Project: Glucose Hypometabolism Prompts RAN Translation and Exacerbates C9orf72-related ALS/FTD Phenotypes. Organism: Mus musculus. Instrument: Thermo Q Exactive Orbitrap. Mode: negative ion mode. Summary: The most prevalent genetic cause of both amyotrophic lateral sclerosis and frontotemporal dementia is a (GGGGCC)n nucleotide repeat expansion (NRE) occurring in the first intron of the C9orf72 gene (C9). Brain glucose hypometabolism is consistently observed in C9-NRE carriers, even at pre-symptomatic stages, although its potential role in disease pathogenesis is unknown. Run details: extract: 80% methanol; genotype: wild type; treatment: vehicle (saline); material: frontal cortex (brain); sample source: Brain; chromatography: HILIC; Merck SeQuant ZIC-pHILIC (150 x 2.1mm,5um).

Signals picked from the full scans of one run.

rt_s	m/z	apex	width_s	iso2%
744	270.986	6.1e4	15	-
744	96.977	5.4e4	12	-
744	421.025	4.9e4	10	-
744	706.812	4.2e4	25	-
744	246.073	3.3e4	11	-
744	199.170	3.3e4	47	-
745	117.023	2.8e5	14	-
745	96.974	1.7e5	16	-
745	117.025	1.6e5	9	-
745	171.066	6.0e4	44	-
745	170.046	5.8e4	331	-
745	117.006	3.8e4	7	-
745	385.034	3.6e4	9	-
745	113.061	3.1e4	36	-
745	416.842	3.1e4	5	-
746	252.018	2.5e5	12	-
746	194.873	1.9e5	16	-
746	100.004	6.6e4	60	-
746	88.988	5.5e4	38	-
746	87.020	3.9e4	76	-
746	428.856	3.7e4	17	-
746	234.007	3.7e4	10	-
746	414.858	3.3e4	29	-
746	256.902	2.9e4	20	-
746	137.986	2.9e4	33	-
747	117.015	2.8e5	8	-
747	96.944	2.5e5	16	-
747	252.992	1.6e5	13	-
747	302.056	1.5e5	9	-
747	363.037	1.2e5	11	-
747	190.018	1.0e5	20	-
747	189.051	1.0e5	11	-
747	117.054	9.1e4	15	-
747	195.021	6.9e4	10	-
747	137.940	4.4e4	27	-
747	387.092	3.9e4	10	-
747	161.035	3.4e4	34	-
747	152.046	2.8e4	49	-
747	133.033	2.7e4	19	-
747	296.982	2.6e4	5	-
747	80.963	2.6e4	21	-
747	179.045	2.5e4	38	-
749	289.115	1.1e5	11	-
749	454.976	8.8e4	18	-
749	141.019	5.5e4	21	-
749	261.037	5.2e4	13	-
749	534.803	5.1e4	35	-
749	215.994	4.2e4	13	-
749	251.996	3.5e4	11	-
749	365.053	3.5e4	8	-
749	139.051	3.3e4	55	-
749	359.015	2.5e4	6	-
749	256.236	2.4e4	33	-
750	240.970	3.2e4	32	-
750	119.976	2.9e4	13	-
750	410.954	2.5e4	11	-
751	304.991	1.1e5	24	-
751	312.977	6.5e4	14	-
751	100.040	4.9e4	21	-
751	632.781	4.2e4	14	-
751	142.998	3.0e4	33	-
751	115.015	3.0e4	29	-
752	196.895	3.5e5	19	-
752	279.566	1.7e5	11	-
752	135.945	1.1e5	20	-
752	163.025	5.9e4	52	-
752	287.995	5.6e4	14	-
752	172.025	4.7e4	18	-
752	119.039	3.3e4	8	-
752	242.080	2.8e4	33	-
752	176.028	2.7e4	27	-
754	123.902	1.9e5	192	-
754	174.017	9.8e4	32	-
754	125.900	5.7e4	14	-
754	147.946	4.6e4	34	-
754	296.977	3.7e4	13	-
754	444.091	3.2e4	8	-
754	482.101	2.9e4	12	-
754	173.045	2.5e4	34	-
754	286.963	2.2e4	13	-
755	266.967	1.8e5	14	-
755	168.991	9.2e4	14	-
755	364.944	3.9e4	10	-
755	458.853	3.8e4	23	-
755	314.993	3.3e4	14	-
755	197.895	3.3e4	22	-
755	342.990	2.8e4	10	-
756	122.025	1.6e5	32	-
756	245.012	8.7e4	12	-
756	192.023	5.3e4	31	-
756	273.001	3.9e4	31	-
756	244.022	3.4e4	18	-
756	339.036	3.3e4	18	-
756	299.863	3.2e4	29	-
756	181.062	2.8e4	29	-
756	149.944	2.5e4	26	-
758	432.856	8.0e4	22	-
758	127.003	6.6e4	6	-
758	198.959	5.2e4	32	-
758	128.040	4.3e4	31	-
758	532.841	3.7e4	28	-
758	259.013	3.4e4	13	-
758	152.071	2.3e4	29	-
759	158.082	1.0e5	335	-
759	152.996	5.7e4	57	-
759	402.080	2.6e4	8	-
759	134.024	2.3e4	41	-
760	199.001	5.1e4	17	-
760	128.030	3.6e4	21	-
760	505.040	3.5e4	9	-
761	241.059	1.6e5	29	-
761	314.064	1.3e5	12	-
761	484.986	8.6e4	12	-
761	474.812	3.7e4	19	-
761	604.946	3.3e4	8	-
761	89.002	3.3e4	49	-
761	533.095	3.0e4	9	-
761	150.056	3.0e4	28	-
761	204.999	2.8e4	32	-
761	508.931	2.4e4	9	-
761	115.051	2.3e4	26	-
763	160.025	3.6e5	12	-
763	435.119	3.1e5	12	-
763	497.054	3.7e4	10	-
763	579.073	2.7e4	6	-
764	319.043	3.3e5	13	-
764	417.020	1.3e5	12	-
764	446.976	6.4e4	9	-
764	408.991	2.4e4	9	-
764	271.105	2.3e4	29	-
765	170.997	1.6e5	36	-
765	236.902	1.4e5	18	-
765	139.007	5.2e4	27	-
765	202.943	3.0e4	19	-
765	190.036	2.6e4	34	-
765	316.876	2.5e4	14	-
767	425.080	3.1e5	13	7
767	88.040	2.8e5	301	-
767	394.846	1.7e5	17	-
767	352.890	1.1e5	18	-
767	181.014	8.5e4	41	-
767	523.057	5.4e4	12	-
767	454.838	4.3e4	18	-
767	129.032	2.5e4	22	-
767	158.910	2.4e4	28	-
768	127.004	6.4e4	14	-
768	332.890	6.0e4	13	-
768	331.984	4.3e4	17	-
768	296.869	3.9e4	14	-
768	356.861	3.4e4	19	-
768	302.064	3.0e4	8	-
768	454.813	2.3e4	10	-
769	165.019	8.4e4	39	-
769	255.913	5.8e4	15	-
769	272.924	5.0e4	15	-
769	220.046	4.3e4	10	-
769	256.910	4.2e4	17	-
769	434.864	3.8e4	21	-
769	227.032	3.4e4	9	-
769	280.909	2.7e4	17	-
769	256.917	2.3e4	14	-
770	314.880	4.0e5	14	-
770	240.018	3.0e5	10	-
770	252.924	2.1e5	13	-
770	392.857	6.8e4	13	-
770	374.846	6.3e4	12	-
770	161.009	5.6e4	13	-
770	284.947	4.7e4	8	-
770	336.887	4.6e4	19	-
770	315.879	4.2e4	15	-
770	390.954	4.1e4	13	-
770	350.901	3.8e4	12	-
770	337.995	3.2e4	10	-
770	328.937	3.0e4	15	-
770	410.867	2.8e4	10	-
770	229.954	2.8e4	21	-
770	378.886	2.5e4	18	-
770	335.879	2.5e4	22	-
770	300.049	2.5e4	9	-
772	136.033	1.4e5	32	-
772	234.913	9.2e4	13	-
772	312.891	8.7e4	12	-
772	330.901	7.6e4	12	-
772	194.906	5.9e4	13	-
772	242.991	5.6e4	9	-
772	369.010	4.7e4	17	-
772	346.947	4.5e4	15	-
772	171.020	3.1e4	36	-
772	276.895	2.8e4	13	-
772	260.975	2.8e4	17	-
772	184.001	2.6e4	6	-
772	96.995	2.4e4	19	-
772	200.943	2.4e4	15	-
772	342.557	2.4e4	9	-
772	253.924	2.3e4	13	-
772	274.872	2.3e4	12	-
773	173.009	2.0e5	15	-
773	271.033	1.6e5	18	-
773	398.955	7.4e4	8	-
773	436.965	5.3e4	9	-
773	125.044	2.7e4	34	-
773	298.931	2.6e4	15	-
773	126.056	2.4e4	36	-
773	119.000	2.2e4	35	-
774	449.033	8.5e4	9	-
774	125.900	5.8e4	21	-
774	483.030	5.7e4	8	-
774	377.012	3.1e4	8	-
774	209.009	2.8e4	27	-
774	210.008	2.3e4	9	-
776	71.014	2.2e5	5	-
776	132.973	2.0e5	7	-
776	272.947	9.8e4	11	-
776	686.122	5.5e4	10	-
776	308.968	4.4e4	9	-
776	411.009	4.2e4	8	-
776	257.176	3.3e4	32	-
776	154.062	3.1e4	34	-
776	138.031	2.8e4	36	-
776	501.041	2.5e4	5	-
776	254.936	2.4e4	4	-
777	168.990	3.2e5	11	-
777	133.004	1.2e5	16	-
777	558.004	5.5e4	11	-
777	440.027	2.9e4	12	-
777	519.994	2.6e4	6	-
777	96.945	2.4e4	10	-
777	139.999	2.4e4	15	-
778	238.977	1.4e5	14	-
778	127.003	7.0e4	15	-
778	315.957	7.0e4	26	-
778	303.012	6.7e4	16	-
778	604.069	4.1e4	6	-
778	677.962	3.6e4	10	-
778	226.996	2.6e4	11	-
778	284.267	2.4e4	69	-
779	482.009	9.3e4	11	-
779	140.035	8.6e4	316	-
779	146.025	6.4e4	316	-
779	101.061	4.4e4	48	-
779	350.025	3.8e4	15	-
779	333.027	3.5e4	14	-
779	237.980	3.2e4	11	-
781	122.025	2.1e5	10	-
781	384.032	1.4e5	12	-
781	151.061	7.0e4	69	-
781	518.054	5.2e4	7	-
781	823.085	5.1e4	7	-
781	166.051	4.1e4	331	-
782	725.108	1.9e5	9	-
782	267.035	1.7e5	10	-
782	252.973	9.6e4	14	-
782	401.029	5.5e4	14	-
783	111.020	3.5e5	218	-
783	464.946	1.5e5	11	-
783	72.993	1.2e5	16	-
783	290.981	9.1e4	9	-
783	215.017	8.4e4	11	-
783	289.017	7.6e4	9	-
783	143.071	7.2e4	314	-
783	125.035	7.1e4	332	-
783	139.015	7.1e4	97	-
783	123.020	6.7e4	329	-
783	496.072	6.6e4	7	-
783	159.010	5.6e4	9	-
783	115.036	5.1e4	14	-
783	141.030	5.0e4	312	-
783	420.091	4.5e4	10	-
783	150.002	4.5e4	65	-
783	128.072	3.7e4	40	-
784	349.021	3.0e5	14	-
784	132.804	1.0e5	12	-
784	247.166	9.5e4	15	-
784	348.025	8.0e4	12	-
784	115.000	7.6e4	14	-
784	622.080	7.1e4	9	-
784	579.986	6.2e4	12	-
784	114.999	5.3e4	10	-
784	139.040	3.7e4	16	-
784	140.046	3.6e4	63	-
784	928.105	3.6e4	6	-
784	122.033	3.4e4	63	-
784	479.007	3.3e4	6	-
784	291.027	3.3e4	7	-
785	536.068	1.1e5	12	-
785	393.044	9.0e4	15	-
785	136.040	7.0e4	331	-
785	121.039	6.0e4	55	-
785	154.087	5.3e4	273	-
785	114.970	4.5e4	9	-
785	125.047	3.7e4	42	-
785	127.897	3.6e4	53	-
787	122.025	1.7e5	28	-
787	133.226	8.8e4	12	-
787	349.054	5.6e4	11	-
787	165.067	4.5e4	318	-
787	351.037	3.6e4	16	-
788	124.040	3.5e5	202	-
788	535.036	1.1e5	17	-
788	151.051	5.8e4	274	-
788	119.025	3.3e4	84	-
788	99.045	2.6e4	58	-
788	178.051	2.5e4	17	-
789	357.070	1.4e5	12	-
789	89.046	3.3e4	25	-
789	189.051	2.8e4	9	-
789	152.072	2.7e4	115	-
789	157.033	2.4e4	10	-
789	129.032	2.3e4	47	-
789	537.072	2.2e4	6	-
790	587.029	7.4e4	14	-
790	221.066	6.6e4	306	-
790	94.990	5.8e4	334	-
790	127.040	5.1e4	306	-
790	472.908	3.2e4	6	-
790	96.966	2.9e4	31	-
790	568.055	2.7e4	12	-
792	316.954	3.6e5	27	-
792	182.997	1.5e5	11	-
792	141.019	6.5e4	21	-
792	685.006	6.1e4	14	-
792	210.008	3.6e4	8	-
792	171.077	3.4e4	85	-
792	89.002	3.1e4	24	-
792	87.045	2.5e4	107	-
793	394.930	9.9e4	18	-
793	188.020	3.4e4	8	-
793	212.980	3.2e4	9	-
793	336.887	2.5e4	41	-
793	121.041	2.4e4	44	-
794	129.039	3.1e5	263	-
794	505.988	3.0e5	18	-
794	392.942	2.6e5	18	-
794	313.969	2.2e5	20	-
794	235.991	1.5e5	22	-
794	742.068	6.9e4	11	-
794	426.022	6.1e4	13	-
794	391.946	5.2e4	18	-
794	470.919	4.2e4	16	-
794	196.895	3.9e4	36	-
794	231.014	3.4e4	8	-
795	115.007	1.1e5	20	-
795	127.004	6.5e4	17	-
795	128.039	4.4e4	65	-
795	96.973	2.3e4	25	-
795	317.955	2.3e4	13	-
795	198.918	2.3e4	41	-
795	256.236	2.3e4	109	-
795	309.046	2.3e4	10	-
797	373.065	2.3e5	10	-
797	254.913	2.2e5	39	-
797	395.047	4.5e4	10	-
797	132.946	3.0e4	39	-
797	306.979	2.5e4	13	-
798	402.995	9.1e4	15	-
798	297.070	8.9e4	10	-
798	318.094	5.5e4	13	-
798	415.022	3.5e4	11	-
798	276.085	2.5e4	8	-
799	189.004	1.6e5	14	-
799	384.956	3.6e4	22	-
799	286.033	3.3e4	14	-
801	147.030	3.9e5	120	-
801	165.019	2.0e5	22	-
801	314.880	9.2e4	39	-
801	535.118	6.9e4	10	-
801	125.900	5.7e4	47	-
801	195.030	3.6e4	20	-
801	119.039	3.2e4	101	-
801	117.075	2.8e4	267	-
802	329.021	2.3e4	10	-
803	356.999	3.6e5	13	-
803	200.056	4.1e4	31	-
803	116.983	3.3e4	79	-
803	135.050	2.7e4	123	-
803	176.045	2.5e4	40	-
804	519.052	1.7e5	8	-
804	414.977	1.3e5	10	-
804	341.025	9.6e4	13	-
804	398.955	4.8e4	10	-
804	467.044	4.2e4	13	-
804	492.954	2.7e4	12	-
804	566.105	2.6e4	9	-
804	476.932	2.4e4	10	-
804	442.962	2.3e4	13	-
806	416.965	8.5e4	12	-
806	225.985	5.6e4	13	-
806	378.981	5.2e4	14	-
806	318.989	4.6e4	10	-
806	432.987	4.1e4	12	-
806	149.944	2.6e4	80	-
806	476.958	2.4e4	9	-
807	261.072	2.4e5	12	-
807	481.050	9.6e4	14	-
807	89.046	3.0e4	47	-
807	119.069	2.7e4	166	-
807	306.068	2.4e4	9	-
807	373.100	2.3e4	10	-
808	305.068	2.9e5	14	-
808	243.062	8.1e4	12	-
